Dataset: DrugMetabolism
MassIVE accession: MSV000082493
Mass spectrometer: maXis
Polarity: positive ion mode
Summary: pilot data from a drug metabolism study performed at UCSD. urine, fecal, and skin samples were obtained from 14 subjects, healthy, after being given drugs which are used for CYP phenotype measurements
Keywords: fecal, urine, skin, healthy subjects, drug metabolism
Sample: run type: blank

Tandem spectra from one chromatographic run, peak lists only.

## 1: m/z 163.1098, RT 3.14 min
strong (>30%): 105.030
medium (5-30%): 95.002 84.081 120.075 149.061 161.068 163.109 118.014 98.980 115.994

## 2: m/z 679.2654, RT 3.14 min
strong (>30%): 365.135 337.104
medium (5-30%): 366.137 338.110
weak (<5%): 368.218

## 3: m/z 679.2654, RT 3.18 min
strong (>30%): 365.135 337.105
medium (5-30%): 366.141 338.108

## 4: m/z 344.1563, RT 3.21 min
strong (>30%): 163.073
medium (5-30%): 105.028 164.076 253.011 239.097 282.084 342.167
weak (<5%): 105.011 200.990 250.009 281.044

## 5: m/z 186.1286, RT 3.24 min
strong (>30%): 163.113 181.122
medium (5-30%): 127.088 186.129 163.937 145.104 75.020 105.027 128.085 179.965 89.034 132.960 146.990 79.014

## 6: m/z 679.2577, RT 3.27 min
strong (>30%): 365.136 337.104
medium (5-30%): 366.138 338.111

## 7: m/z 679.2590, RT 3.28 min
strong (>30%): 365.134 337.103
medium (5-30%): 366.139 338.106

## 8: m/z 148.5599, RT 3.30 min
strong (>30%): 105.030 139.046 124.963 106.024

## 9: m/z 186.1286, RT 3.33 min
strong (>30%): 163.111
medium (5-30%): 186.130 164.980 181.125 145.099 127.091 164.115 146.107 132.998 146.050 114.993 113.956 171.096 178.974

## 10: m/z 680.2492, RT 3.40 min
strong (>30%): 365.135 337.104
medium (5-30%): 366.138 338.112 367.138

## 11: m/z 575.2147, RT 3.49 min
strong (>30%): 337.103 365.135 338.110 261.111
medium (5-30%): 366.138 262.112 233.076 368.960 395.988 488.945 330.006 403.239 260.097 261.050

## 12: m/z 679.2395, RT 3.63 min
strong (>30%): 365.135 337.106 366.140
medium (5-30%): 338.104

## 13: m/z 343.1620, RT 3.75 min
strong (>30%): 163.073
medium (5-30%): 105.027 283.032 341.264 261.999 106.030 235.071 247.186 167.995 296.103 329.986 182.149 201.055 284.038

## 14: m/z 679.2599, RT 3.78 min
strong (>30%): 365.136 337.102
medium (5-30%): 366.143 338.105

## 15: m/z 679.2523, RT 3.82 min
strong (>30%): 365.135 337.103
medium (5-30%): 338.108 366.141 367.142

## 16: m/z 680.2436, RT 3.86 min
strong (>30%): 365.134 337.102
medium (5-30%): 366.138 367.139

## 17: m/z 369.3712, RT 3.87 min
strong (>30%): 324.326
medium (5-30%): 325.327 326.333 367.146 349.350 84.075 272.055 303.068 348.695 324.038 227.073 218.928 356.947 321.206

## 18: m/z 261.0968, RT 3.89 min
strong (>30%): 227.021 205.028 195.016 248.207 231.081 202.955 234.985 186.987 196.916 257.003

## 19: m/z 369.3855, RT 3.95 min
strong (>30%): 369.384 324.326
medium (5-30%): 367.132
weak (<5%): 325.330 367.159 307.076 353.051 357.745 338.997 223.066 350.009 287.999 321.148 345.399

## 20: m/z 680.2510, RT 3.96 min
strong (>30%): 365.137 337.102
medium (5-30%): 366.135 338.106

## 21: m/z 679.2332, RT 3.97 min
strong (>30%): 365.134 337.103 366.137
medium (5-30%): 338.110

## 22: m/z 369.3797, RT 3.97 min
strong (>30%): 324.323 325.327
medium (5-30%): 279.055 331.006 347.065 367.142 246.960 283.068 309.030 355.069 289.735 324.370 321.131 206.125

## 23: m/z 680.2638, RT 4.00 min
strong (>30%): 365.134 337.103
medium (5-30%): 366.136 338.108

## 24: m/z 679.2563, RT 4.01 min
strong (>30%): 365.135 337.106 366.140
medium (5-30%): 338.106
weak (<5%): 367.136

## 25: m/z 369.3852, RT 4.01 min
strong (>30%): 369.383 324.324
medium (5-30%): 367.141 268.261 367.200 293.006 208.916
weak (<5%): 317.042 318.986 307.987 307.899 311.037 357.993 209.076

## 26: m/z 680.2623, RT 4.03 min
strong (>30%): 365.136 337.105
medium (5-30%): 366.135 338.108

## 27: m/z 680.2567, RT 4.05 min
strong (>30%): 365.135 337.103
medium (5-30%): 366.138 338.106 367.145

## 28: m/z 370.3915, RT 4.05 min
strong (>30%): 324.327 370.388
medium (5-30%): 325.335 328.014 327.116 358.013 322.137 183.926 368.126 310.300 135.010 267.049 346.030 197.010

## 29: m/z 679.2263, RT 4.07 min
strong (>30%): 365.134 337.103 366.137
medium (5-30%): 338.109

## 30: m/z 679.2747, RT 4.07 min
strong (>30%): 365.135 337.103
medium (5-30%): 366.141 338.106 367.145

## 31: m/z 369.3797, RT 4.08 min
strong (>30%): 369.385 324.326
medium (5-30%): 325.326 367.145 275.858 333.050 327.150 348.720
weak (<5%): 277.118 193.024 175.033 304.978 326.986 105.027

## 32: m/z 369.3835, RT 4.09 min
strong (>30%): 369.384 324.327
medium (5-30%): 367.146 325.327 349.006 268.261
weak (<5%): 227.926 222.048 258.020 266.158 367.299 348.001 101.056 175.038

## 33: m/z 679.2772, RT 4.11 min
strong (>30%): 365.136 337.102
medium (5-30%): 366.139 338.107

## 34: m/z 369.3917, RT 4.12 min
strong (>30%): 324.327
medium (5-30%): 367.146 325.329 324.367 281.015 310.909 267.264 315.777 345.116 270.063 267.054 325.012 262.856 367.245

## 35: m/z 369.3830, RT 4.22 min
strong (>30%): 369.384 324.327
medium (5-30%): 367.138 325.327
weak (<5%): 279.090 341.251 272.063 285.876 96.047 160.099 215.140 209.022 326.341 340.908

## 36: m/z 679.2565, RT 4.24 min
strong (>30%): 365.136 337.105 366.136
medium (5-30%): 367.138 338.106
weak (<5%): 584.910

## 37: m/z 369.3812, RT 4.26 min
strong (>30%): 369.384 324.325
medium (5-30%): 367.135 367.204 268.256
weak (<5%): 367.250 272.943 282.970 311.081 325.319 298.151 259.036 295.066 121.059

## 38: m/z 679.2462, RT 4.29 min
strong (>30%): 365.137 337.105
medium (5-30%): 366.139 338.105
weak (<5%): 339.110

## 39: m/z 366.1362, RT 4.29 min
strong (>30%): 366.140
medium (5-30%): 324.329 245.070
weak (<5%): 195.016 335.181 311.962 283.204 333.070 319.047 163.073 309.058 363.815 361.404 169.986

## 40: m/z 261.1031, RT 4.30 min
strong (>30%): 129.972 147.105 149.008 140.980 171.045 213.966 203.997 204.144 179.001 201.985

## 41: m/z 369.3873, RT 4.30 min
strong (>30%): 369.386 324.322
medium (5-30%): 325.327 367.139
weak (<5%): 262.106 246.985 202.017 200.984 341.151 233.083 99.039 327.653 367.203 214.985

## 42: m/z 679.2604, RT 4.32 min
strong (>30%): 365.135 337.104
medium (5-30%): 366.139 338.107 367.145

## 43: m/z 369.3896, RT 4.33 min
strong (>30%): 369.385 324.327
medium (5-30%): 325.329 367.139 335.130 199.068
weak (<5%): 349.006 277.030 328.993 362.418 335.958 247.929 152.962 269.095

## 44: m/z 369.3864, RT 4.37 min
strong (>30%): 369.384 324.324
medium (5-30%): 325.333 367.143
weak (<5%): 243.289 349.122 347.093 367.090 161.014 352.885 280.908 283.009 295.049 367.268

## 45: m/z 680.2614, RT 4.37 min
strong (>30%): 365.136 337.105
medium (5-30%): 366.146 367.146 338.104

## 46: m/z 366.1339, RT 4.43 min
strong (>30%): 366.138
medium (5-30%): 324.326
weak (<5%): 229.098 336.088 299.182 215.019 327.974 310.163 277.074 363.705 313.048 227.018 359.234 363.222

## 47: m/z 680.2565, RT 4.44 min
strong (>30%): 365.136 337.105
medium (5-30%): 366.136 338.107

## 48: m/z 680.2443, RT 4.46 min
strong (>30%): 365.136 337.106
medium (5-30%): 366.140 338.109

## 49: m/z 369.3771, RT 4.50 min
strong (>30%): 324.324 325.343 367.134
medium (5-30%): 308.986 175.003 207.010 311.058 300.917 283.993 288.849 345.105 182.148 323.146 364.921

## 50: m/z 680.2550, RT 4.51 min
strong (>30%): 365.137 337.104
medium (5-30%): 366.139 338.107

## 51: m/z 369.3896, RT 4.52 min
strong (>30%): 324.325 367.143
medium (5-30%): 350.169 346.749 325.312 349.005 304.108 360.173 109.062 278.101 353.218 174.990 274.839 338.334

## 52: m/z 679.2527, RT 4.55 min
strong (>30%): 365.136 337.103 366.138
medium (5-30%): 338.104
weak (<5%): 365.084

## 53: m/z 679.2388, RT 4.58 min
strong (>30%): 365.136 337.104
medium (5-30%): 366.139 338.113
weak (<5%): 367.141

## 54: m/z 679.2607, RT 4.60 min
strong (>30%): 365.135 337.105
medium (5-30%): 366.144 338.099
weak (<5%): 367.140

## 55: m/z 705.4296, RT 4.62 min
strong (>30%): 365.137 705.426
medium (5-30%): 337.104 366.145 703.448 305.147 663.874 644.015 144.074 407.057 188.098 179.003 549.993 570.052

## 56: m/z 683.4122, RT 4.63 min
strong (>30%): 365.134 366.139 338.108
medium (5-30%): 683.417 337.105 680.943 681.451 367.147 439.061 288.903 258.274 133.078 680.413 149.058

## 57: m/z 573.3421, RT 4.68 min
strong (>30%): 337.106 365.135 261.109 573.343
medium (5-30%): 338.107 366.138 133.080 233.077 262.113 339.108 527.268 571.471 570.860 272.197

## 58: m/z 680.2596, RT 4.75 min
strong (>30%): 365.135 337.104
medium (5-30%): 366.132 338.102 339.111

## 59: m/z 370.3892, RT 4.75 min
strong (>30%): 324.327 370.389 325.325
medium (5-30%): 319.987 141.106 149.055 368.372 271.051 326.331 233.086

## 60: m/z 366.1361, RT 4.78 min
strong (>30%): 366.139
medium (5-30%): 324.325 243.102 203.117
weak (<5%): 338.123 214.977 207.170 341.095 332.920 149.058 268.294 364.252 364.319 145.020
